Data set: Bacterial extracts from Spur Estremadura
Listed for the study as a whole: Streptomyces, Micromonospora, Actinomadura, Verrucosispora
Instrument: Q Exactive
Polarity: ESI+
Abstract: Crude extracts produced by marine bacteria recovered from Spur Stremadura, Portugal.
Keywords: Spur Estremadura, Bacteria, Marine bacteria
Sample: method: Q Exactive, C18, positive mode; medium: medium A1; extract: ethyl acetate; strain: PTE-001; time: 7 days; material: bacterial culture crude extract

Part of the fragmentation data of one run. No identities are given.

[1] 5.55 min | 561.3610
'161.096' '9'
'175.112' '6'
'234.129' '7'
'259.206' '4'
'372.248' '100'
'456.272' '14'

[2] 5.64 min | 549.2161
'247.130' '4'
'281.083' '31'
'297.078' '23'
'299.094' '15'
'325.073' '100'

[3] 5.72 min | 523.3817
'87.045' '6'
'147.080' '14'
'161.096' '61'
'175.112' '28'
'189.127' '18'
'203.143' '5'
'245.190' '16'
'306.243' '6'
'316.227' '5'
'334.237' '6'
'334.275' '5'
'348.253' '7'
'376.248' '8'
'434.290' '100'

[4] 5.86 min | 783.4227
'147.080' '5'
'161.096' '18'
'175.112' '15'
'189.127' '7'
'245.190' '6'
'357.259' '5'
'358.255' '100'
'783.422' '12'

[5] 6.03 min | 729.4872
'161.096' '13'
'175.112' '12'
'189.127' '6'
'245.190' '5'
'357.258' '5'
'358.255' '100'
'729.486' '22'

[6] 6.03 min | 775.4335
'87.045' '5'
'147.080' '7'
'161.096' '26'
'175.112' '26'
'189.127' '11'
'245.190' '7'
'350.269' '100'
'392.279' '4'
'670.358' '12'

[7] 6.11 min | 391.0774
'149.023' '10'
'261.021' '32'
'265.016' '6'
'275.000' '6'
'277.015' '14'
'279.031' '100'
'283.045' '21'
'297.042' '47'
'301.055' '15'
'302.047' '6'
'309.024' '55'
'327.034' '52'
'345.045' '9'
'350.050' '11'

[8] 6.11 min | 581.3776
'105.070' '4'
'147.080' '14'
'161.096' '47'
'175.112' '36'
'189.127' '19'
'203.143' '5'
'245.190' '13'
'392.279' '100'
'434.290' '46'

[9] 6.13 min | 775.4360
'147.080' '8'
'161.096' '25'
'175.112' '20'
'189.127' '10'
'245.190' '7'
'350.269' '100'
'670.358' '11'

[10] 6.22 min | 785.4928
'147.080' '5'
'161.096' '22'
'175.112' '20'
'189.127' '11'
'245.190' '9'
'265.141' '21'
'332.258' '23'
'352.209' '12'
'374.269' '11'
'394.220' '47'
'414.261' '100'
'456.272' '12'
'596.392' '56'
'638.402' '44'

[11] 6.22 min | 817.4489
'87.045' '6'
'105.070' '4'
'147.080' '14'
'161.096' '45'
'175.112' '31'
'189.127' '18'
'245.190' '11'
'392.279' '100'
'670.358' '23'

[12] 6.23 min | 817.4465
'87.045' '7'
'105.070' '5'
'147.080' '15'
'161.096' '45'
'175.112' '32'
'189.127' '17'
'203.143' '5'
'245.190' '11'
'392.279' '100'
'670.359' '25'

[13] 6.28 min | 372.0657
'98.985' '100'
'174.992' '28'
'176.989' '7'
'251.000' '14'
'269.266' '8'
'327.008' '5'

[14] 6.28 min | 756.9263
'81.071' '60'
'87.045' '63'
'98.985' '48'
'139.016' '70'
'206.890' '60'
'228.912' '38'
'230.910' '36'
'246.922' '85'
'248.920' '67'
'266.886' '44'
'306.917' '37'
'352.923' '63'
'428.932' '100'
'430.929' '69'

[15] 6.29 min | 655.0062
'98.984' '100'
'174.992' '30'
'176.989' '6'
'251.000' '14'
'252.997' '6'

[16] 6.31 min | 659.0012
'98.985' '100'
'174.992' '19'
'176.989' '17'
'251.000' '4'
'252.997' '12'

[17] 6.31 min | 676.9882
'98.985' '36'
'117.091' '6'
'139.015' '7'
'174.992' '7'
'176.989' '7'
'252.997' '4'
'272.982' '20'
'274.979' '10'
'348.990' '99'
'350.987' '100'

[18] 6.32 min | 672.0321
'98.984' '100'
'174.992' '40'
'176.989' '8'
'251.000' '24'
'252.997' '12'
'327.008' '19'
'329.005' '19'

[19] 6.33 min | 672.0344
'98.985' '100'
'174.992' '39'
'176.989' '8'
'251.000' '23'
'252.997' '11'
'327.008' '19'
'329.005' '18'

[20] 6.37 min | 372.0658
'98.985' '100'
'174.992' '27'
'176.989' '7'
'251.000' '14'
'327.008' '6'

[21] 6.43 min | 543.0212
'98.985' '18'
'139.015' '100'
'215.023' '13'
'217.020' '4'

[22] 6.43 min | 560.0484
'98.984' '15'
'139.015' '100'
'215.023' '18'
'217.020' '6'
'291.031' '5'
'293.028' '5'

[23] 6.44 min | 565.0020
'98.984' '33'
'139.015' '91'
'160.997' '24'
'161.096' '17'
'200.932' '18'
'240.963' '20'
'255.016' '18'
'334.982' '25'
'376.248' '15'
'410.989' '24'
'412.987' '27'
'486.998' '19'
'488.995' '59'
'565.003' '100'

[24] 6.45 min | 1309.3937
'89.060' '11'
'129.052' '29'
'149.023' '37'
'150.027' '8'
'193.049' '32'
'194.053' '10'
'277.068' '17'
'347.110' '29'
'365.120' '100'
'583.178' '18'
'601.189' '33'
'819.240' '6'
'837.254' '7'
'1309.393' '47'

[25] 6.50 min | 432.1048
'98.985' '100'
'135.057' '10'
'137.054' '6'
'174.992' '33'
'176.989' '16'
'251.000' '14'
'252.997' '28'
'311.294' '11'
'387.047' '9'

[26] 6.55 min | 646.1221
'98.985' '20'
'139.015' '100'
'215.023' '19'
'217.020' '6'
'291.031' '6'
'293.028' '5'
'601.062' '4'

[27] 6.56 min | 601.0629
'98.985' '26'
'139.015' '100'
'215.023' '15'
'217.020' '5'

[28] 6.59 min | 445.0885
'77.016' '9'
'79.013' '5'
'98.985' '100'
'135.057' '32'
'137.054' '16'
'139.015' '45'
'174.992' '18'
'176.989' '10'
'215.023' '5'
'251.000' '4'
'252.997' '9'

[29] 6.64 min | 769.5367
'147.080' '11'
'161.096' '49'
'175.112' '46'
'189.127' '21'
'203.143' '5'
'245.190' '19'
'330.242' '30'
'348.253' '93'
'434.289' '22'
'580.435' '100'

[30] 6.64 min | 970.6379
'87.045' '38'
'147.080' '9'
'161.096' '29'
'175.112' '25'
'189.127' '13'
'245.189' '9'
'281.153' '8'
'295.169' '6'
'346.238' '9'
'348.253' '10'
'407.293' '8'
'434.290' '81'
'491.388' '10'
'592.435' '100'
